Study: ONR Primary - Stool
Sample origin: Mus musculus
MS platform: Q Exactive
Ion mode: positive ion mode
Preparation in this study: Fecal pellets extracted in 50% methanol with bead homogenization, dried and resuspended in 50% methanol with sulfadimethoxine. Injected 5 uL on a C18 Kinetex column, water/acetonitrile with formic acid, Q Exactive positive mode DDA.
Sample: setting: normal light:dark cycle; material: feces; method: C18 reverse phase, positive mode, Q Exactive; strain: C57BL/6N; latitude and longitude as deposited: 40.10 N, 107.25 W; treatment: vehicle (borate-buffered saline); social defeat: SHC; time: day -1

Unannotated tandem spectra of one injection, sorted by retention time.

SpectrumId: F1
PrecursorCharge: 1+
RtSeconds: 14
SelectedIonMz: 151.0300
mzs: [56.965, 68.983, 73.029, 86.993, 98.975, 100.024, 105.003, 110.975, 116.986, 118.002, 118.035, 119.018, 124.003, 127.008, 128.019, 128.986, 131.019, 134.996, 145.035, 146.029, 146.996, 147.014]
intensities: [34, 5, 5, 16, 19, 53, 38, 23, 26, 32, 15, 27, 7, 28, 100, 58, 6, 15, 16, 11, 62, 9]

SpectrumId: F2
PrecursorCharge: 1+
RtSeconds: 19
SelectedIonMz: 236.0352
mzs: [98.975, 100.112, 149.011, 176.058, 236.035]
intensities: [5, 36, 24, 5, 100]

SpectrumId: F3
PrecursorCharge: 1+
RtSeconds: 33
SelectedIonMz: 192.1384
mzs: [58.066, 107.049, 135.044]
intensities: [31, 3, 100]

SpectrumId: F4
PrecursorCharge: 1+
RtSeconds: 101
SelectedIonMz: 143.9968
mzs: [84.960, 97.008, 102.970, 116.001, 120.024, 120.981, 121.966, 122.019]
intensities: [100, 8, 19, 2, 15, 9, 2, 48]

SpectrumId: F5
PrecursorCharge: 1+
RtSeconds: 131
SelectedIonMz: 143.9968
mzs: [84.960, 97.008, 102.970, 120.024, 120.981, 121.966, 122.019, 134.012]
intensities: [100, 13, 23, 25, 13, 6, 68, 2]

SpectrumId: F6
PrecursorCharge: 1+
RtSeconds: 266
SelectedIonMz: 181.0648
mzs: [56.965, 74.097, 97.991, 116.002, 116.972, 134.012, 139.987, 140.068, 140.951, 148.961, 181.065]
intensities: [35, 5, 10, 21, 33, 20, 6, 28, 9, 5, 100]

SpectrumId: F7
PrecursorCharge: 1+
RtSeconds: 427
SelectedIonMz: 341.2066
mzs: [85.076, 86.060, 103.087, 140.097, 341.207]
intensities: [7, 20, 11, 6, 100]

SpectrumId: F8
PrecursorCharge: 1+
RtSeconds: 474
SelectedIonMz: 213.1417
mzs: [88.076, 109.105, 129.048, 131.930, 145.043, 148.969, 149.940, 164.075, 167.951, 172.956, 195.132, 213.142]
intensities: [5, 4, 17, 48, 17, 6, 100, 4, 5, 7, 5, 43]

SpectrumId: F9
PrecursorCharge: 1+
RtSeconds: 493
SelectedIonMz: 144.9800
mzs: [62.929, 103.955, 121.966, 144.982]
intensities: [20, 16, 100, 3]

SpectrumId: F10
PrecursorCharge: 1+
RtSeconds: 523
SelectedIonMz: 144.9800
mzs: [62.929, 103.955, 121.966, 144.982]
intensities: [20, 14, 100, 3]

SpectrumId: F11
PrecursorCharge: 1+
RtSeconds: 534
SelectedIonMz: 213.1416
mzs: [88.026, 90.903, 105.856, 131.930, 145.043, 149.940, 167.951, 195.130, 213.141]
intensities: [4, 6, 4, 43, 18, 100, 5, 6, 44]

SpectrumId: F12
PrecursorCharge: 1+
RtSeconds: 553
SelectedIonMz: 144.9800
mzs: [62.929, 103.955, 121.966, 144.982]
intensities: [19, 14, 100, 4]

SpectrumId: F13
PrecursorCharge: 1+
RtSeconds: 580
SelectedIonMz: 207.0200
mzs: [58.024, 115.964, 133.975, 150.833, 165.990, 168.916, 184.002]
intensities: [3, 100, 34, 4, 5, 3, 14]

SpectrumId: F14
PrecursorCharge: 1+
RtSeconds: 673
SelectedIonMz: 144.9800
mzs: [62.929, 103.955, 121.966]
intensities: [20, 13, 100]

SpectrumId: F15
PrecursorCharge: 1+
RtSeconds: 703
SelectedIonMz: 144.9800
mzs: [62.929, 103.955, 121.966, 144.982]
intensities: [20, 14, 100, 3]
